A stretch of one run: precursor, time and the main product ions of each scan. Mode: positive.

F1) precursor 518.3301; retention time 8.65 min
tall (above 30% of base peak) | 195.1037 / 199.0094 / 278.8791 / 395.2214 / 430.3595 / 442.8722 / 485.7931 / 515.3423 / 515.3945 / 518.3361

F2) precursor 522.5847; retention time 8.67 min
tall (above 30% of base peak) | 155.1245 / 299.9577 / 377.3844 / 388.9072 / 482.2799 / 485.2898 / 490.8138 / 498.5866 / 520.3267 / 520.5834

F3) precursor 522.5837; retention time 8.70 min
tall (above 30% of base peak) | 184.8856 / 200.1194 / 226.9554 / 270.3129 / 385.2738 / 455.3422 / 485.2918 / 505.8926 / 511.5845 / 519.2746

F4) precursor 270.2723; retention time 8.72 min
tall (above 30% of base peak) | 137.9266 / 139.1212 / 140.9605 / 158.9655 / 176.9678 / 236.2101 / 237.0581 / 244.9954 / 250.0332 / 252.8830

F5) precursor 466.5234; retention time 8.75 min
tall (above 30% of base peak) | 226.9582 / 242.2851 / 265.9569 / 283.1689 / 317.2979 / 425.2213 / 463.4213 / 464.2750 / 464.3048 / 464.7826

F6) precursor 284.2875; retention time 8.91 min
tall (above 30% of base peak) | 114.0937 / 129.0546 / 141.0861 / 147.1205 / 179.9191 / 181.9778 / 218.9296 / 240.2363 / 268.2344 / 268.3061

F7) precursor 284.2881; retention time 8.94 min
tall (above 30% of base peak) | 49.9123 / 156.0284 / 158.9681 / 163.1537 / 165.1701 / 198.8856 / 214.1877 / 247.2341 / 268.2982 / 281.9682

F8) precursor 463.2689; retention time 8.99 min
tall (above 30% of base peak) | 119.0850 / 149.0235 / 176.1108 / 177.0920 / 226.9487 / 244.8428 / 278.2870 / 354.1766 / 452.2810 / 461.3710

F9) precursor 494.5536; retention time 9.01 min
tall (above 30% of base peak) | 158.9652 / 226.9506 / 492.2973
medium (10-30%) | 220.9476 / 287.9813 / 382.8554 / 439.9313 / 454.9810 / 486.3355 / 491.3116

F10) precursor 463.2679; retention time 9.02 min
tall (above 30% of base peak) | 160.0763 / 177.1370 / 242.2924 / 327.2222 / 337.1498 / 357.2169 / 430.9115 / 461.1017 / 461.2384 / 461.2800

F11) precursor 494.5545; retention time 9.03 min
tall (above 30% of base peak) | 198.1252 / 213.0759 / 226.9556 / 288.9208 / 303.1682 / 395.2594 / 424.9048 / 427.2463 / 470.8836 / 492.7930

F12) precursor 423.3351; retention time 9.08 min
tall (above 30% of base peak) | 158.9596 / 184.8853 / 220.9267 / 277.2120 / 287.9742 / 288.9198 / 310.8995 / 338.1332 / 347.2922 / 381.2950

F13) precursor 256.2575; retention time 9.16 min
tall (above 30% of base peak) | 132.0923 / 142.0753 / 167.9900 / 176.0050 / 177.8979 / 183.0929 / 188.0596 / 190.1588 / 201.9109 / 209.1174

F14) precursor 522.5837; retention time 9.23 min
tall (above 30% of base peak) | 184.8907 / 225.0195 / 252.8775 / 363.1551 / 396.0839 / 397.2095 / 405.8313 / 421.7406 / 455.2409 / 519.8105

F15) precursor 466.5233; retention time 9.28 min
tall (above 30% of base peak) | 232.1320 / 238.9584 / 333.1932 / 347.1779 / 358.7045 / 423.0776 / 442.3477 / 447.9997 / 463.2851 / 464.2938

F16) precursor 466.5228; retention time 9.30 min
tall (above 30% of base peak) | 189.0901 / 215.0941 / 239.1584 / 324.3164 / 397.2803 / 398.2726 / 401.2211 / 425.1965 / 431.2629 / 463.2938

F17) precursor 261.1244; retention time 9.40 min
tall (above 30% of base peak) | 94.9218 / 124.1238 / 129.9929 / 139.9016 / 149.1282 / 207.1797 / 253.2280 / 257.1384 / 258.2779 / 259.0777

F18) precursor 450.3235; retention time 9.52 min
tall (above 30% of base peak) | 157.1438 / 167.0320 / 226.9505 / 243.9433 / 275.1584 / 317.0178 / 351.2091 / 381.2951 / 406.8135 / 435.3310

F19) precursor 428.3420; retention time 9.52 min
tall (above 30% of base peak) | 111.0495 / 125.0600 / 149.1305 / 159.1159 / 223.1645 / 226.9524 / 237.1804 / 251.1293 / 251.1963 / 410.3387

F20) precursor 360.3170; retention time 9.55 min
tall (above 30% of base peak) | 105.0705 / 106.0740 / 122.0945 / 149.0205 / 158.0184 / 158.9632 / 159.9632 / 239.2445 / 358.1394 / 358.2639

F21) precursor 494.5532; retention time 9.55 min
tall (above 30% of base peak) | 220.9509 / 226.9483 / 285.2762 / 288.9207 / 304.9874 / 336.8040 / 356.9037 / 408.1478 / 450.3339 / 492.5497

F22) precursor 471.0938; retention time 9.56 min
tall (above 30% of base peak) | 116.0518 / 128.1426 / 172.1160 / 173.1177 / 232.1322 / 261.1239 / 265.9626 / 468.5452 / 469.2903 / 469.4520

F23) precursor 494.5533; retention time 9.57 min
tall (above 30% of base peak) | 153.0471 / 184.8940 / 226.9516 / 347.1263 / 395.2327 / 408.7834 / 425.1273 / 450.3382 / 491.2969 / 492.3186

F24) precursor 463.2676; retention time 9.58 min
tall (above 30% of base peak) | 224.0800 / 242.2835 / 327.2192 / 348.8564 / 393.2181 / 419.2348 / 421.3197 / 460.4489 / 461.2307 / 463.2703

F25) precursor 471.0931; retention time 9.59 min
tall (above 30% of base peak) | 116.0489 / 172.1146 / 200.9511 / 395.1548 / 428.3484 / 468.5471 / 469.2876
medium (10-30%) | 286.0330 / 307.0376 / 467.5440

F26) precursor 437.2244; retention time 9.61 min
tall (above 30% of base peak) | 207.1913 / 234.9180 / 252.8767 / 301.1693 / 303.9005 / 315.1641 / 320.8727 / 367.3198 / 434.3190 / 435.4769

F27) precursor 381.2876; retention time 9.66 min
tall (above 30% of base peak) | 107.9663 / 133.0872 / 135.1246 / 183.0288 / 184.8913 / 226.9402 / 243.9407 / 246.8400 / 246.9808 / 379.2898

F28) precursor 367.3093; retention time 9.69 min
tall (above 30% of base peak) | 129.0744 / 129.9827 / 193.8818 / 252.8777 / 307.6653 / 309.2172 / 350.2770 / 354.3825 / 365.0945 / 365.1290

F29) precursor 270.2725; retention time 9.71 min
tall (above 30% of base peak) | 141.1279 / 252.2768

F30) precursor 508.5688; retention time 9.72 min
tall (above 30% of base peak) | 184.8961 / 243.1230 / 254.2767 / 289.0863 / 297.3331 / 306.8929 / 346.4210 / 380.2696 / 435.3219 / 441.2549

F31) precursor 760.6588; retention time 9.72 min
tall (above 30% of base peak) | 367.3168 / 416.3506
medium (10-30%) | 368.3235 / 417.3534
short (below 10%) | 226.9530 / 294.9426 / 413.2762 / 576.3720 / 720.4426 / 757.4691

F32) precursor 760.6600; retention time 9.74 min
tall (above 30% of base peak) | 367.3175 / 416.3473
medium (10-30%) | 226.9524 / 368.3243 / 415.1936 / 417.3520 / 625.8729
short (below 10%) | 128.9546 / 420.7918 / 693.4659

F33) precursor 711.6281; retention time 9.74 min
tall (above 30% of base peak) | 367.3173
medium (10-30%) | 368.3236
short (below 10%) | 158.9677 / 175.1479 / 206.9989 / 226.9484 / 297.9995 / 363.9282 / 369.3256 / 601.0562

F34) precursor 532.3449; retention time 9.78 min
tall (above 30% of base peak) | 117.0609 / 226.9489 / 395.2361 / 429.2896 / 471.7958 / 521.3783 / 528.7366 / 529.8117 / 530.3350 / 530.3707

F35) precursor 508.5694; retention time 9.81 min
tall (above 30% of base peak) | 508.5770
short (below 10%) | 183.0932 / 200.1025 / 239.9594 / 329.2345 / 371.1666 / 469.3093 / 481.3541 / 505.1499 / 506.1568

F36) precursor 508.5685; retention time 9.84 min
tall (above 30% of base peak) | 128.9525 / 273.2965 / 291.7936 / 359.6588 / 363.2912 / 440.9634 / 442.8795 / 477.3542 / 499.3517 / 499.8455

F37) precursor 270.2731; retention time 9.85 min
tall (above 30% of base peak) | 133.9862 / 137.1352 / 164.1942 / 183.0661 / 223.1006 / 251.1986 / 252.2817 / 253.2594 / 254.2390 / 268.2792

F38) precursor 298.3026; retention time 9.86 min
tall (above 30% of base peak) | 116.9812 / 134.9994 / 160.1367 / 184.8864 / 185.8800 / 195.1810 / 252.8810 / 256.2740 / 257.2402 / 296.2981

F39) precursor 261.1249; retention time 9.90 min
tall (above 30% of base peak) | 117.0565 / 153.9542 / 189.0544 / 190.9720 / 237.8949 / 259.0774 / 259.1909 / 259.2198 / 259.2896

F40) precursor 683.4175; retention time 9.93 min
tall (above 30% of base peak) | 129.9850 / 204.9624 / 226.9593 / 271.1487 / 290.1434 / 330.2424 / 362.9268 / 385.2588 / 388.8561 / 635.7964

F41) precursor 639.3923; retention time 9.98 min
tall (above 30% of base peak) | 185.0780 / 226.9483 / 227.9487 / 297.2827 / 355.2643 / 364.9550 / 419.2308 / 457.3495 / 569.3129 / 637.1786

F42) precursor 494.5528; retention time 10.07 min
tall (above 30% of base peak) | 226.9518 / 474.3308 / 492.5548
medium (10-30%) | 158.9644 / 184.8882 / 242.2862 / 274.7986 / 294.9396 / 426.7983 / 437.2538

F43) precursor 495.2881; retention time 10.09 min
tall (above 30% of base peak) | 158.9662 / 226.9514 / 492.5473
medium (10-30%) | 177.1135 / 242.2942 / 245.1014 / 255.1733 / 362.9290 / 467.8365 / 493.3147

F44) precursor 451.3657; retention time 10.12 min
tall (above 30% of base peak) | 413.2652
medium (10-30%) | 125.1282 / 138.0976 / 244.9261 / 413.3403 / 414.0637 / 414.2743 / 419.2595 / 449.2052 / 449.2988

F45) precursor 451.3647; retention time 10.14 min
tall (above 30% of base peak) | 413.2672 / 413.3426 / 414.3492 / 449.2089
medium (10-30%) | 178.0073 / 290.2086 / 317.8943 / 381.3104 / 430.2188 / 449.3497

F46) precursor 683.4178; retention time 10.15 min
tall (above 30% of base peak) | 163.1481 / 226.9601 / 512.2383 / 598.3191 / 613.3488 / 614.3367 / 665.4784 / 680.4123 / 681.3969 / 681.4495

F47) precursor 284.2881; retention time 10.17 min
tall (above 30% of base peak) | 113.1348 / 138.9101 / 158.1387 / 170.1877 / 199.0257 / 217.1180 / 244.8804 / 266.2831 / 268.2668 / 282.2024

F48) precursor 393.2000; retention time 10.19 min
tall (above 30% of base peak) | 149.0257 / 158.9704 / 184.8856 / 189.0850 / 235.1344 / 271.1523 / 312.0447 / 390.1919 / 391.1124 / 391.3111

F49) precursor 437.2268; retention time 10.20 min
tall (above 30% of base peak) | 437.2316
medium (10-30%) | 371.1725 / 434.2742
short (below 10%) | 215.7836 / 240.0919 / 300.9687 / 323.1455 / 324.8041 / 435.2688 / 435.3552

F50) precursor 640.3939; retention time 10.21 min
tall (above 30% of base peak) | 126.0647 / 133.0824 / 200.9508 / 268.9675 / 283.2646 / 378.8823 / 383.3192 / 480.5509 / 570.3251 / 573.3432

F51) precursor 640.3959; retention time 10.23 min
tall (above 30% of base peak) | 215.0504 / 265.9666 / 269.3038 / 271.0802 / 283.2592 / 473.0937 / 475.2866 / 569.3093 / 572.3382 / 634.8840

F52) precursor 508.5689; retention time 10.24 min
tall (above 30% of base peak) | 215.0885 / 226.9593 / 270.3201 / 287.1481 / 306.8977 / 327.2119 / 437.2338 / 496.8247 / 504.8326 / 506.5557

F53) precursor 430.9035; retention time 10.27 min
tall (above 30% of base peak) | 226.9520
medium (10-30%) | 158.9634 / 247.1994 / 365.0952 / 415.2444 / 428.2851 / 429.2422 / 429.2837
short (below 10%) | 373.1977 / 397.7169

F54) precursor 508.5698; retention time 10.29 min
tall (above 30% of base peak) | 166.0843 / 226.9532 / 230.1200 / 254.1345 / 270.3206 / 273.2308 / 292.2187 / 308.8993 / 415.2627 / 453.7894

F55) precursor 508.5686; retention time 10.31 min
tall (above 30% of base peak) | 177.1106 / 224.9445 / 256.3155 / 259.0726 / 306.8934 / 410.4061 / 435.2273 / 441.2990 / 506.3339 / 507.0668

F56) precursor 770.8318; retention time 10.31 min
tall (above 30% of base peak) | 226.9524 / 498.9059
medium (10-30%) | 158.9648 / 362.9239 / 427.2776 / 430.9133 / 454.2981 / 566.8881 / 634.8775 / 636.7910

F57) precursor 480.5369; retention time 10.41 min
tall (above 30% of base peak) | 139.0363 / 140.0660 / 142.9971 / 166.0942 / 228.2725 / 233.9239 / 289.1811 / 371.1812 / 463.8059 / 478.3798

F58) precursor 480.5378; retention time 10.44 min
tall (above 30% of base peak) | 216.9196 / 268.1981 / 271.1559 / 333.9605 / 345.9037 / 413.2845 / 415.9974 / 440.2954 / 441.2896 / 477.7765

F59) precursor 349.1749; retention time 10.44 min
tall (above 30% of base peak) | 114.8835 / 130.0579 / 172.1142 / 207.2257 / 218.1730 / 318.1531 / 347.1384 / 347.1646

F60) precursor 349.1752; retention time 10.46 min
tall (above 30% of base peak) | 118.1427 / 129.9879 / 227.1987 / 347.1422 / 347.1716

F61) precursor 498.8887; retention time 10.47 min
tall (above 30% of base peak) | 226.9521
medium (10-30%) | 90.9773 / 294.9363 / 362.9257 / 495.5640 / 496.5664
short (below 10%) | 227.9568 / 282.3166 / 363.9352 / 497.2597

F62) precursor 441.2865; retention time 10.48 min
tall (above 30% of base peak) | 121.0921 / 225.0769 / 226.9507 / 248.1401 / 306.8968 / 315.1570 / 365.0589 / 397.1831 / 438.2443 / 439.2773

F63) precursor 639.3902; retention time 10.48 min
tall (above 30% of base peak) | 158.9652 / 259.9038 / 301.1807 / 303.1422 / 320.7973 / 362.9271 / 569.3004 / 617.3828 / 635.7247 / 637.4606

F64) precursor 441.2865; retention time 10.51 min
tall (above 30% of base peak) | 226.9551 / 232.1327 / 275.1066 / 306.9037 / 408.3297 / 437.2338 / 438.2401 / 439.2501 / 439.3001 / 439.7745

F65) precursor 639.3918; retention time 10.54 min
tall (above 30% of base peak) | 158.9731 / 163.0006 / 173.0817 / 283.2562 / 311.1282 / 311.2932 / 413.2540 / 569.3211 / 636.4855 / 637.3772

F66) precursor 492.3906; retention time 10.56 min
tall (above 30% of base peak) | 270.2426 / 271.2467 / 492.3979
medium (10-30%) | 242.2179 / 288.9208 / 423.2655 / 443.9476 / 455.3052 / 471.8170 / 490.4697

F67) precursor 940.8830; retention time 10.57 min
tall (above 30% of base peak) | 226.9510 / 522.5940 / 523.5984
medium (10-30%) | 362.9245 / 430.9142
short (below 10%) | 158.9658 / 328.9236 / 364.9343 / 524.5956 / 910.5920

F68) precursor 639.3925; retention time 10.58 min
tall (above 30% of base peak) | 226.9475 / 283.2625 / 430.9103 / 432.9175 / 436.9684 / 568.0701 / 568.5355 / 569.3076 / 579.9522 / 637.4407

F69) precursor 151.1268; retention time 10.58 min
tall (above 30% of base peak) | 134.0958 / 135.1038 / 136.1064
medium (10-30%) | 68.9045 / 93.0828 / 95.0710 / 106.0649 / 120.0787 / 122.0965 / 132.0763

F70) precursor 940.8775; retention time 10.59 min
tall (above 30% of base peak) | 522.5950 / 523.6010
medium (10-30%) | 226.9506 / 265.9605 / 362.9312 / 524.6048
short (below 10%) | 237.1190 / 430.9167 / 520.5830 / 741.8609

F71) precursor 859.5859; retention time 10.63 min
tall (above 30% of base peak) | 441.2979 / 442.3014
short (below 10%) | 226.9522 / 443.3028

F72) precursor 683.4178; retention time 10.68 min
tall (above 30% of base peak) | 169.0160 / 226.9529 / 260.0861 / 261.1110 / 495.2822 / 597.3210 / 613.3314 / 676.8671 / 680.7664 / 681.3960

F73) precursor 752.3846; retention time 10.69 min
tall (above 30% of base peak) | 709.3781 / 710.3829 / 711.3755 / 712.3838
medium (10-30%) | 226.9518 / 362.9274 / 712.5233 / 712.6788 / 713.3825 / 750.5338

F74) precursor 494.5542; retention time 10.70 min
tall (above 30% of base peak) | 226.9528 / 362.9278 / 491.3041
medium (10-30%) | 158.9637 / 227.1280 / 288.9196 / 294.9403 / 430.9230 / 463.2756 / 492.5219

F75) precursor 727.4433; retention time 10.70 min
tall (above 30% of base peak) | 238.9097 / 252.8770 / 311.2549 / 331.1663 / 592.8229 / 594.9748 / 598.4069 / 677.9402 / 685.4402 / 686.4379

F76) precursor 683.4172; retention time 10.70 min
tall (above 30% of base peak) | 158.9641 / 216.9199 / 217.1046 / 226.9552 / 362.9339 / 566.9908 / 594.2905 / 613.3859 / 613.8852 / 680.7053

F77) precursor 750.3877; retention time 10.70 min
tall (above 30% of base peak) | 709.3759 / 711.3805
medium (10-30%) | 226.9537 / 362.9241 / 710.3871 / 712.3870 / 746.8499 / 747.8544
short (below 10%) | 158.9665 / 441.2861

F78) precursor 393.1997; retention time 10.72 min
tall (above 30% of base peak) | 189.0823 / 226.9536 / 257.0685 / 287.0270 / 338.2149 / 390.3539 / 391.1895 / 391.3139

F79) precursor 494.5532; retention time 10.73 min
tall (above 30% of base peak) | 158.9641 / 226.9527
medium (10-30%) | 226.2273 / 242.2822 / 288.9318 / 408.4578 / 438.0894 / 463.2803 / 492.3682 / 492.5508

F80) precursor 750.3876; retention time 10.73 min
tall (above 30% of base peak) | 709.3800 / 710.3855 / 711.3792
medium (10-30%) | 226.9529 / 712.3852 / 746.8503 / 747.8472
short (below 10%) | 684.4366 / 693.3470 / 709.4652

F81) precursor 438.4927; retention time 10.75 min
tall (above 30% of base peak) | 116.9427 / 185.8861 / 214.2558 / 336.1725 / 371.1639 / 373.0104 / 408.6916 / 435.7146 / 436.2299 / 436.3421

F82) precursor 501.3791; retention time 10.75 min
tall (above 30% of base peak) | 158.9632 / 226.9518
medium (10-30%) | 90.9761 / 184.8905 / 228.9518 / 388.8525 / 437.2341
short (below 10%) | 58.0286 / 289.1454 / 431.9135

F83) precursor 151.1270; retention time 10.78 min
tall (above 30% of base peak) | 120.0812 / 135.1048 / 136.1081
medium (10-30%) | 134.0997
short (below 10%) | 57.0744 / 106.0684 / 107.0855 / 117.0613 / 132.0814 / 149.1116

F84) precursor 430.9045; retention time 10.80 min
tall (above 30% of base peak) | 226.9520
medium (10-30%) | 158.9628 / 429.3192
short (below 10%) | 149.0238 / 309.2961 / 311.2862 / 313.3093 / 327.2085 / 411.3660 / 429.3715

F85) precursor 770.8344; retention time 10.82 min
tall (above 30% of base peak) | 226.9517
medium (10-30%) | 158.9666 / 227.9534 / 265.9644 / 362.9237 / 430.9141 / 498.8966 / 566.8929 / 634.8777 / 702.8600

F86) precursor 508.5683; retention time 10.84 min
tall (above 30% of base peak) | 441.2992 / 442.3024
medium (10-30%) | 265.9638 / 306.8960 / 311.6692 / 437.2347 / 443.3005 / 471.0924 / 506.5269 / 506.5719

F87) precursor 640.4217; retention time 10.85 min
tall (above 30% of base peak) | 570.3067 / 640.4191
medium (10-30%) | 129.9899 / 145.0062 / 256.9568 / 283.2742 / 299.2247 / 304.9876 / 470.8548 / 638.4656

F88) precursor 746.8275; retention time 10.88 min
tall (above 30% of base peak) | 709.3798 / 710.3855
medium (10-30%) | 711.3831
short (below 10%) | 226.9544 / 653.3216 / 693.3557

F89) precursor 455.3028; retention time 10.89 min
tall (above 30% of base peak) | 184.8857 / 185.8938 / 315.1523 / 320.8673 / 347.1892 / 352.2733 / 371.1707 / 436.4825 / 441.2897 / 453.2292

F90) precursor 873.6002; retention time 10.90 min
tall (above 30% of base peak) | 226.9510 / 441.2978 / 455.3128
medium (10-30%) | 265.9608 / 294.9340 / 362.9230 / 430.9153 / 438.5037 / 442.3040 / 456.3192

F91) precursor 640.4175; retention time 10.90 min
tall (above 30% of base peak) | 640.4162
medium (10-30%) | 200.9509 / 226.9457 / 238.9125 / 265.9680 / 327.1651 / 469.9177 / 570.3188 / 637.4051 / 638.6687

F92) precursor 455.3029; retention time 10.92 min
tall (above 30% of base peak) | 111.1200 / 181.1596 / 186.8911 / 252.8767 / 315.1642 / 318.1780 / 333.2953 / 419.3734 / 453.2339 / 453.3244

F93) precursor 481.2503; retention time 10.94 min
tall (above 30% of base peak) | 441.2977
medium (10-30%) | 149.0212 / 197.9771 / 271.1655 / 343.1735 / 356.2061 / 433.3735 / 441.3689 / 443.3032 / 479.3636

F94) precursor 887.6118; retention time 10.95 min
tall (above 30% of base peak) | 455.3158 / 456.3162
medium (10-30%) | 215.1380 / 226.9529 / 454.5002 / 523.5920 / 566.8881
short (below 10%) | 265.9661 / 269.0133 / 294.9501

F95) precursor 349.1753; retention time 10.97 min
tall (above 30% of base peak) | 133.0617 / 142.1253 / 160.1318 / 212.9571 / 214.9570 / 218.1846 / 305.1331 / 347.1303 / 347.3373 / 347.4272

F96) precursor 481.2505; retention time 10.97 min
tall (above 30% of base peak) | 441.2962
medium (10-30%) | 137.8306 / 158.9636 / 232.0925 / 242.2848 / 266.0997 / 329.2127 / 442.3004 / 474.8007
short (below 10%) | 439.4350

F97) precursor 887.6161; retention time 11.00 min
tall (above 30% of base peak) | 226.9531 / 455.3107
medium (10-30%) | 298.9210 / 362.9284 / 456.3174 / 466.5233
short (below 10%) | 163.0866 / 227.9511 / 413.3460 / 881.7806

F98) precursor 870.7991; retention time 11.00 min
tall (above 30% of base peak) | 226.9509 / 438.5025 / 439.5036 / 441.2983 / 455.3099
medium (10-30%) | 158.9625 / 315.1592 / 362.9208 / 442.2942 / 456.3138

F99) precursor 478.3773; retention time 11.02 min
tall (above 30% of base peak) | 159.9704 / 274.1389 / 433.3307 / 441.2935 / 459.2846 / 476.2494 / 476.8229 / 478.3713
medium (10-30%) | 214.2482 / 461.2844

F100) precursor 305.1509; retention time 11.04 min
tall (above 30% of base peak) | 160.1290 / 303.1005 / 303.1474
medium (10-30%) | 148.9845 / 158.9626

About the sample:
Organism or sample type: Cyanobacteria
Instrument: maXis
Preparation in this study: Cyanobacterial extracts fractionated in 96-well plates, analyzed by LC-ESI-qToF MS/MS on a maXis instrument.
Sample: method: LC-ESI-qToF MS/MS, maXis
Data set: Cyanobacteria
